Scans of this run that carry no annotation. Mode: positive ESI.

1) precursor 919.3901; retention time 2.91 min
265.0134 8
357.0555 100
358.0612 15
359.0548 7
365.1046 6
423.2727 6
433.9487 5
519.1063 29
565.9602 19
603.3355 10
677.9705 33
757.3358 92
758.3364 37
759.3499 12
789.9930 60
790.9957 7
919.3777 21

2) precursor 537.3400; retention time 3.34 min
534.3420 16
534.8378 9
535.5699 6
537.3369 100

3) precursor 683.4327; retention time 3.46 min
385.1744 2
597.3163 2
680.4218 4
680.9142 4
681.4148 20
681.7509 19
683.4327 100

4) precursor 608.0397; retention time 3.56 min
549.0788 7
605.1375 53
605.4225 100
606.1417 22
606.4254 37
608.0436 5

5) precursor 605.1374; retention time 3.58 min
172.1128 4
204.0851 4
306.8944 5
434.0286 4
493.0151 3
549.0765 5
550.0857 2
551.0742 2
605.1387 100

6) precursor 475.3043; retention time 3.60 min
473.3418 100

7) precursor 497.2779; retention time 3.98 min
441.2139 14
442.2216 5
497.2778 100

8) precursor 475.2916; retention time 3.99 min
251.0481 100
252.0501 11
307.1108 62
308.1107 13
363.1730 72
364.1777 21
419.2396 5

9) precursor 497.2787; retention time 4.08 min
441.2158 23
442.2173 5
497.2795 100

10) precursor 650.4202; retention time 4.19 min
647.4575 3
650.4222 100

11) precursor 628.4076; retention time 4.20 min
628.4096 100

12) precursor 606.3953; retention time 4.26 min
603.4405 12
604.4242 3
606.3946 100

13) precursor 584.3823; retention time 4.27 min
519.2597 5
584.3826 100

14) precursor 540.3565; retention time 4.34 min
496.2949 6
537.3871 4
540.3563 100

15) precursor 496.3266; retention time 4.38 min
496.3259 100

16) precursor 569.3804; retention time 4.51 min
277.1783 100
278.1826 17
279.1925 51
280.1977 11
313.1817 8
327.1615 79
328.1648 16
329.1754 53
330.1762 10
331.1783 5
567.3674 14
569.3779 32

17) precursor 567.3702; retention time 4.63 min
277.1781 100
278.1826 14
279.1939 18
313.1817 5
327.1620 60
328.1602 9
329.1717 12
567.3701 12

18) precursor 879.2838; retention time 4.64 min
172.1146 6
286.0364 4
471.1071 100
472.1066 24
473.1024 52
474.1045 10
475.1002 3

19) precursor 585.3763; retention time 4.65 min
368.3563 2
582.7021 4
583.0346 3
583.3682 3
585.3798 100

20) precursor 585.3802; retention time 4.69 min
368.3502 1
401.1973 1
582.6928 1
583.0314 1
583.3637 16
585.3795 100

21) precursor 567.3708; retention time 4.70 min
226.9488 6
277.1774 100
278.1825 10
279.1924 16
313.1805 7
327.1616 42
328.1636 12
329.1728 12
363.2740 4
564.3835 8

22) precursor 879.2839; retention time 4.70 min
172.1133 8
286.0370 5
471.1061 100
472.1061 25
473.1008 54
474.1039 11
475.0997 6

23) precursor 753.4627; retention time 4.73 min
585.2902 5
753.4714 100

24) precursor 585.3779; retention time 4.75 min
401.2000 2
583.3641 100
585.3758 97

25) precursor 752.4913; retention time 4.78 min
749.5203 4
752.4885 100

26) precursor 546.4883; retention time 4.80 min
183.1712 5
528.4747 18
529.4769 10
546.4864 100

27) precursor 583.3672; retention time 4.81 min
277.1757 1
343.1521 1
401.1969 1
415.1774 2
583.3658 100

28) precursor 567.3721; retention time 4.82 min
277.1784 100
278.1802 15
313.1836 4
326.1489 2
327.1616 42
328.1649 8
329.1659 3
564.3808 3
567.3668 12

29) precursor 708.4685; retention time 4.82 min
708.4648 100
708.9655 64

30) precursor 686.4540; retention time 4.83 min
685.4390 1
686.4512 100
686.9527 83

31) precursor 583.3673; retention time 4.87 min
277.1754 1
278.1760 1
329.1719 1
343.1569 1
401.1989 2
415.1752 2
445.2574 1
581.3500 1
583.3648 100

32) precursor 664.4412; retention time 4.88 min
473.1001 1
661.4506 1
664.4373 100

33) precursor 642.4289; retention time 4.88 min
642.4254 100
642.9283 67

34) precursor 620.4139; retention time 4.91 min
620.4124 100
620.9138 55

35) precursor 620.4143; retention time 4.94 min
620.4129 100
620.9142 63

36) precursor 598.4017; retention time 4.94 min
598.4009 100

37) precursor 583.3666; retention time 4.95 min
401.1946 25
402.2016 3
497.2864 3
581.3658 3
583.3624 100

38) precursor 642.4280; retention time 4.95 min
471.1100 5
576.3813 5
598.4003 7
642.4283 100

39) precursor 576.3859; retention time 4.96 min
576.3856 100

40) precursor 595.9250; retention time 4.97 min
495.2982 100

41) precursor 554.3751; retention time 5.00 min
553.3466 1
554.3736 100
554.8749 59

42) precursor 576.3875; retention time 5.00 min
413.2686 1
576.3859 100

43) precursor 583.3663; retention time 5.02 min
401.1983 12
554.3758 4
581.3534 3
583.3633 100

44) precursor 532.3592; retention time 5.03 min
529.3431 1
532.3606 100

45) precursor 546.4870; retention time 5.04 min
481.2803 12
510.3463 17
510.8473 18
511.3481 7
511.8406 4
528.4756 20
529.4784 8
546.4885 100

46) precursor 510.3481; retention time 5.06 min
507.3009 1
510.3474 100

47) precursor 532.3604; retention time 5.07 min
511.1103 2
532.3571 100

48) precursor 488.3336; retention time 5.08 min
265.0647 4
321.1287 2
377.1873 7
378.1974 2
433.2548 1
488.3318 100

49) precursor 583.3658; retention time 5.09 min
401.1976 55
402.2027 9
403.1955 5
481.2771 5
482.2845 5
512.3010 3
581.3654 3
583.3649 100

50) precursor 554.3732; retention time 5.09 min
313.1784 4
511.2931 100
512.2968 34
513.3010 7
550.6303 4
551.6310 5
554.3755 50

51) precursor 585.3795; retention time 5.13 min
401.1960 7
582.4033 9
582.9076 11
583.3680 18
585.3788 100

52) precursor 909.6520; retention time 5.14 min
226.9569 6
430.9037 6
568.4686 18
569.4725 8
909.6507 100

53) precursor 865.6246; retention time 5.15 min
226.9497 2
601.3508 3
865.6248 100

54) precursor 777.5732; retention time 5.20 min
441.2995 19
442.3111 4
777.5722 100

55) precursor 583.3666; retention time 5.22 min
401.1950 24
581.3592 37
583.3679 100

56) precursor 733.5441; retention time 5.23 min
731.4619 5
733.5439 100

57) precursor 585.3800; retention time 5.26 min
415.1804 3
583.3635 100

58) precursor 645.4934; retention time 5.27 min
471.1047 5
645.4929 100

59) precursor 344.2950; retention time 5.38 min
314.2523 4
328.2661 13
329.2724 10
330.2739 2
344.2951 100

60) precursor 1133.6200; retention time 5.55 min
763.3986 1
1061.5604 1
1089.5834 1
1133.6216 100

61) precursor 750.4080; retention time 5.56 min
693.3479 8
694.3474 5
695.3489 5
709.3817 100
710.3829 40
711.3799 50
712.3798 15
713.3792 2

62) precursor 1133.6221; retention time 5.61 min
1061.5656 1
1133.6204 100

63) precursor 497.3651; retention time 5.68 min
329.1790 1
495.3617 1
497.3618 100

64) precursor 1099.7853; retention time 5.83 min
313.1833 26
314.1848 4
553.3918 100
554.3937 27
555.3932 8
569.3676 26
570.3702 8
571.3644 3

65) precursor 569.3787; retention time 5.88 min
401.2002 2
569.3815 100

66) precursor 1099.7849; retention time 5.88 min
226.9472 3
313.1815 29
314.1831 4
315.1759 2
362.9251 3
430.9113 4
553.3909 100
554.3908 28
555.3909 5
569.3745 10

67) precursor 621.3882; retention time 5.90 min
263.2001 6
313.1823 83
314.1833 19
553.3884 100
554.3915 39
555.3890 9
619.4348 7

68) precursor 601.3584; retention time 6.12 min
329.1779 2
433.1588 2
537.3989 3
601.3563 100

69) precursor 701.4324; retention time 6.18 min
226.9545 6
701.4318 100

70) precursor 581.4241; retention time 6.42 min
263.1972 4
291.2251 4
292.2363 3
313.1829 80
314.1856 16
315.1763 7
341.2141 81
342.2159 19
343.2089 5
581.4214 100

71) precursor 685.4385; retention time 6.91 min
619.5242 1
685.4387 100

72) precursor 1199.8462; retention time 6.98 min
537.3981 100
538.4008 34
539.3979 9
685.4386 28
686.4401 12
687.4440 3

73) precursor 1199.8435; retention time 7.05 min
537.3953 100
538.3990 28
539.3975 8
685.4370 25
686.4421 12
687.4435 2

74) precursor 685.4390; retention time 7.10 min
685.4370 100

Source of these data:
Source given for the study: Marine Actinomycetes
Instrument: micrOTOF-Q II
Preparation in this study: Small-scale cultures in ISP2 medium extracted with butanol; analysed by LC-MS on a micrOTOF-Q II.
Extract: butanol
Medium: ISP2
Strain: cnh201
Material: culture extract
Data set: 1000Actinomycetes-Butanol
Accession: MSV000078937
